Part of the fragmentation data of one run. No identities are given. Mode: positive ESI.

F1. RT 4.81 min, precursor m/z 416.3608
major [over 33%]:
115.0548,118.0865,135.0822,139.1156,156.1059,179.0408,181.0890,210.2536,213.1055,223.1301,225.1561,226.1426,228.1371,240.2295,260.1606,277.1064,288.1937,301.0986,307.1859,319.2341,323.0643,335.2310,355.2219,357.1035,357.8372,367.2037,377.1403,398.1030,399.1797,408.6707,410.8259,414.2252,414.2737

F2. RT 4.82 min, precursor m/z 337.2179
moderate [8 to 33%]:
91.9535,115.0527,122.9714,158.0589,161.0632,190.0974,191.0809,194.1577,206.0674,219.0732,222.1532,229.1603,233.1207,250.1414,251.1811,257.0595,272.0775,273.1815,279.1774,280.1859,303.2295,321.2498,322.2671,332.0831,334.8267,335.0489,335.0999,335.1618
major [over 33%]:
221.0334,295.1293,296.1328,335.2241

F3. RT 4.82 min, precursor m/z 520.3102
moderate [8 to 33%]:
174.0723,177.1234,182.0893,271.1329,307.1755,335.2238,443.7035,481.2502
major [over 33%]:
109.0911,129.1015,130.0621,133.0843,145.0216,155.1005,165.0882,199.1260,199.7827,200.1569,214.8434,221.1340,245.1090,255.1677,290.2175,320.1699,426.1734,438.2665,444.9788,450.2417,472.0480,472.2340,485.3232,497.6010,506.8013,506.9357,510.0546,517.3106

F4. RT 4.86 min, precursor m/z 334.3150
moderate [8 to 33%]:
107.0904,121.1050,171.0998,209.1126,257.1713,262.2223,279.0878,296.2014,301.1851,311.1226,311.1612,316.8316,332.2936
major [over 33%]:
117.0745,130.9943,137.0648,150.9648,156.1135,161.0907,169.1427,259.0577,263.0092,273.1521,280.9594,283.2117,290.1295,295.8762,298.2600,299.2025,308.1600,316.2865,317.2249,317.2876,318.2892,325.1425,328.6939

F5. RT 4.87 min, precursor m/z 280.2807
moderate [8 to 33%]:
221.1667
major [over 33%]:
99.9520,110.0598,129.0496,151.1091,161.0983,164.9682,166.9885,193.0945,193.1249,206.0761,211.1492,215.0887,221.0898,222.1148,247.2073,250.2473,260.1703,262.2481,263.2381,267.2899,277.2789,278.2042,278.2418

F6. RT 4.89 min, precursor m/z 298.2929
minor [up to 8%]:
181.0837,268.3059
moderate [8 to 33%]:
129.9577,182.0437,238.1213,239.2405,257.2470,260.1638,265.1857,270.2588,279.1885,281.2596
major [over 33%]:
148.9907,153.0897,185.1121,187.9960,192.2354,193.1581,199.0633,202.1072,221.1667,250.2579,254.2521,261.0891,270.9135,280.2627,281.1795

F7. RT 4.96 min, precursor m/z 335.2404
moderate [8 to 33%]:
121.8311,156.8878,199.2263,252.1632,301.1541,305.9562
major [over 33%]:
89.9117,99.0845,107.0843,139.0054,154.9669,160.9872,166.0358,185.0581,194.0858,220.0878,233.0753,244.9970,249.0826,263.0028,288.1095,299.1991,316.2979,317.1116,333.0778,333.1768,333.2057

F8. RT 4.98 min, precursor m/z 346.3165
moderate [8 to 33%]:
91.0550,95.0574,104.8595,121.1007,135.1194,149.1317,159.1543,177.0203,183.0656,207.0515,215.1471,217.0428,218.0496,223.0798,228.2031,240.2297,241.2332,245.0843,251.9579,257.2416,264.0787,267.2119,269.1314,271.2053,288.1872,291.1305,299.1510,344.2216,344.2843
major [over 33%]:
177.0547,227.2014,315.1655,327.1934

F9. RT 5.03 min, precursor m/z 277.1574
moderate [8 to 33%]:
163.1103
major [over 33%]:
92.9640,105.0737,147.0805,149.0225,159.1167,159.9211,203.1755,205.9821,209.1100,221.1107,235.9738,236.0013,239.1977,259.0580,262.1936,264.8556,269.8863

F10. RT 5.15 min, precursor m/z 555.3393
moderate [8 to 33%]:
118.0845,325.0853,354.2067,453.1142,469.2037,495.1277,504.3186,522.3112
major [over 33%]:
111.0790,140.0681,145.9724,155.1057,171.1387,231.8466,265.1568,266.1559,337.8748,341.0574,360.7234,389.6988,426.2521,475.1583,475.3015,475.7398,478.5567,503.3196,535.2493,537.3413,544.3161,545.3055,552.3008,552.8289

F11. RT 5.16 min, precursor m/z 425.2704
moderate [8 to 33%]:
107.9055,141.0992,153.1219,158.0216,173.8967,189.0400,199.1141,201.0761,219.1531,223.1335,261.2181,267.1275,281.2532,295.1854,315.1869,322.9324,323.9883,360.2134,366.0573,389.2645,393.8109,403.2422,406.2490,407.2283,414.2420,417.2000,422.1329,422.2204,422.2596,422.7710,423.3586,423.4505
major [over 33%]:
171.1366,423.2326,423.7249

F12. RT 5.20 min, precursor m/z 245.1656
moderate [8 to 33%]:
201.0506,201.0844,228.0682
major [over 33%]:
99.8526,113.9688,119.9384,128.9841,201.1437,209.1471,212.0785,226.1248,227.0835,243.0850,243.1750

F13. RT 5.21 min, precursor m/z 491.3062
moderate [8 to 33%]:
211.1290,309.0270,321.1644,371.1845,438.3127,474.3687,476.3733,488.2917
major [over 33%]:
121.1050,146.1069,147.0321,171.1467,203.1441,254.2468,283.1597,286.2209,287.1745,289.1507,291.1100,291.1575,297.9268,300.0327,337.2237,338.1818,374.2157,388.3207,398.0992,399.2039,405.1664,436.2860,447.2025,457.7344,461.2281,471.2704,489.2712,489.7664

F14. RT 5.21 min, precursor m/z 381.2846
moderate [8 to 33%]:
207.1488,289.1473,293.1678,295.1988,299.1612,321.2036,322.2066,335.8510,338.6797,340.2968,341.7006,351.3097,363.1993
major [over 33%]:
147.0828,151.0064,177.0652,179.0675,195.1046,209.0694,245.0717,267.0037,269.0008,279.2275,329.2498,345.2412,348.2243,351.6790,354.2214,361.2147,365.2485,371.1998,372.1782,379.2110,379.2425

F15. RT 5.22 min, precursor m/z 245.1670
moderate [8 to 33%]:
88.9218,219.8044,221.0453
major [over 33%]:
105.9976,137.0042,155.1402,203.1321,209.1154,215.1324,223.2610,229.1543,230.1163,243.0725

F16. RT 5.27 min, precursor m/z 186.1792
moderate [8 to 33%]:
128.0996
major [over 33%]:
99.0013,108.0853,120.0910,128.9877,140.0985,142.1270,145.9338,154.8677,155.8177,159.8454,168.1374,170.0861,170.1484,177.9454,180.0889,182.1538

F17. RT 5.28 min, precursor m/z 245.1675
moderate [8 to 33%]:
137.0251,137.0578,158.9459,160.0467,183.0762,193.1221,214.9106
major [over 33%]:
120.0823,169.0469,203.0562,205.0689,205.1439,209.1528,214.1477,225.1891,229.1905,236.0866,243.0571

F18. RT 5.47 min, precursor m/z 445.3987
major [over 33%]:
79.9500,142.1365,157.0873,169.1221,171.0297,175.1243,177.0839,224.1483,225.1684,227.0567,232.8628,233.1514,239.1299,253.2579,258.9714,283.2425,291.2121,298.2706,325.2731,326.2746,327.2849,330.1865,341.2007,353.1326,357.2018,357.2394,388.0505,397.7224,401.2153,426.3137,429.3021,431.0811,438.3297,443.2407,443.3643

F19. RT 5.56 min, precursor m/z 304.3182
moderate [8 to 33%]:
218.1114
major [over 33%]:
98.8846,107.0885,112.8541,136.1130,151.0799,151.1093,153.0062,155.9620,171.1390,183.1033,200.8674,207.2235,212.2352,213.2482,269.0532,283.2827,284.2818,289.1815,297.8995,300.0846,302.2777

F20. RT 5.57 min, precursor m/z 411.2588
moderate [8 to 33%]:
213.1291,376.9505,395.1944,396.3267
major [over 33%]:
122.0971,129.0927,174.0489,189.0400,192.8818,219.1295,232.1012,259.1797,279.2211,283.0215,288.1570,319.3128,322.2355,331.1558,341.3772,344.1331,349.2652,351.1944,361.2641,365.2924,366.1943,366.3657,368.1200,368.3721,369.8824,371.2001,389.2078,391.1104,409.1927,409.2347,409.3515

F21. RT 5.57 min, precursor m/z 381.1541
moderate [8 to 33%]:
280.9196,361.1961
major [over 33%]:
107.0864,125.0963,137.0975,149.1464,165.0195,221.0722,245.0751,249.1387,262.2483,279.2310,294.2902,311.1194,320.1917,327.1482,335.2133,337.1940,341.1346,345.2341,361.2263,361.2755,365.1478,365.2353,379.2142,379.2530,379.3847

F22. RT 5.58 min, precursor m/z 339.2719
minor [up to 8%]:
271.7298,337.0629
moderate [8 to 33%]:
105.0715,111.0831,115.0549,117.0702,123.0753,125.0970,159.1191,227.0625,237.1642,240.1649,244.9970,245.3055,253.2609,278.0582,292.2078,297.3054,299.0132,299.1610,300.1706,301.2058,305.1108,317.1753,317.8136,323.1222,328.0808,332.6529,337.1945,337.2287,337.3224
major [over 33%]:
337.1058

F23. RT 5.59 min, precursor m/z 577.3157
moderate [8 to 33%]:
117.0939,139.0781,156.0367,162.1229,181.0811,183.0009,197.1502,227.1974,245.1403,255.1933,261.1599,275.1951,279.1942,283.1519,310.0074,312.1295,314.1205,323.1039,347.2223,351.2127,371.2256,373.2424,409.4880,443.3015,465.2973,482.1502,488.2170,492.2399,529.3489,541.2695,541.3482,570.7502,574.3836,575.3026,577.3231
major [over 33%]:
311.1245

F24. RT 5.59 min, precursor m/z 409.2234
moderate [8 to 33%]:
349.1942
major [over 33%]:
100.0496,111.0579,130.0485,137.9305,151.1018,158.9685,163.0059,163.9703,177.1341,179.1075,215.1967,221.2259,233.1452,243.0013,253.0709,261.0378,297.3088,303.1500,315.7238,319.1916,349.1682,350.2139,353.2557,363.1727,368.3680,370.1577,375.1942,386.8476,389.2271,393.3526,394.2412,395.7639,407.1857,407.2189,407.6859

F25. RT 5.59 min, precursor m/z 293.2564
moderate [8 to 33%]:
203.0874,209.0953,255.8072
major [over 33%]:
100.0834,103.0617,146.8680,149.1341,150.0956,160.1327,161.1337,175.2138,209.1212,273.2182,274.2089,275.1984,276.1996,277.2126,278.1179,288.0621,291.1507,291.1881

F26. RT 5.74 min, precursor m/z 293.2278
minor [up to 8%]:
176.9143,250.1730
moderate [8 to 33%]:
102.9728,106.0714,108.0585,123.0797,130.9989,177.1235,193.1664,212.9750,233.1877,239.1852,242.7532,255.2060,256.0174,271.8315,273.0962,273.2212,275.1771,275.1946,276.2096,291.1593,291.1983,291.2255
major [over 33%]:
151.1121,160.1315

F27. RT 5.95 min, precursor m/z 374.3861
moderate [8 to 33%]:
110.0597,113.0613,135.8790,137.0996,143.0559,194.9905,209.0520,211.0710,219.2294,228.9856,229.0850,235.0572,254.2133,255.2249,283.2857,299.2333,305.3297,307.2906,318.0085,318.8644,330.1096,335.1691,336.1645,336.3652,337.3373,357.9803,358.2364,366.3995,372.2509,372.3695,372.7785
major [over 33%]:
177.9241,253.2132,312.3258,333.1683,336.3293

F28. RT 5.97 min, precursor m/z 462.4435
major [over 33%]:
98.0925,105.0695,119.0812,123.0421,138.9678,141.1014,170.1899,227.1254,254.2531,268.2603,268.3124,273.8201,287.1879,294.3172,313.0029,314.2686,325.2716,333.1575,343.1809,356.3498,360.3452,399.2992,400.2263,400.3736,406.1764,423.1962,426.2188,427.2923,435.1435,443.9343,444.4082,450.4489,459.2556,460.2608,460.3054,460.3948

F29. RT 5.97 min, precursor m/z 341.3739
moderate [8 to 33%]:
119.8839,126.0067,143.9858,149.0636,155.1031,155.1427,174.0986,209.1816,215.0303,239.2374,246.1477,261.1824,267.1955,282.2885,285.2150,297.2869,298.1328,298.2703,317.3667,321.1964,323.2290,327.0686,337.8891,339.1633,339.2439,339.2842,339.3392
major [over 33%]:
119.0899,188.1816,296.2960

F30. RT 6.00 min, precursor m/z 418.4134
moderate [8 to 33%]:
323.6512,416.2819
major [over 33%]:
77.8781,132.1013,136.0368,146.1224,150.0980,233.0691,255.1296,264.1625,282.2717,283.2555,292.2790,312.3330,316.7641,318.0795,327.1020,335.1436,338.3390,345.1449,356.1302,356.3499,357.1595,357.1876,357.3593,366.2471,375.4176,391.2318,392.2362,399.2831,400.2461,415.2749,416.3503,416.3787

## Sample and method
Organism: Homo sapiens
MS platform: maXis
Sample: clinical group: healthy; method: electrospray ionization (positive), C18 reverse phase, maXis Impact; material: skin swab; extract: ethanol-water (1:1)
Title: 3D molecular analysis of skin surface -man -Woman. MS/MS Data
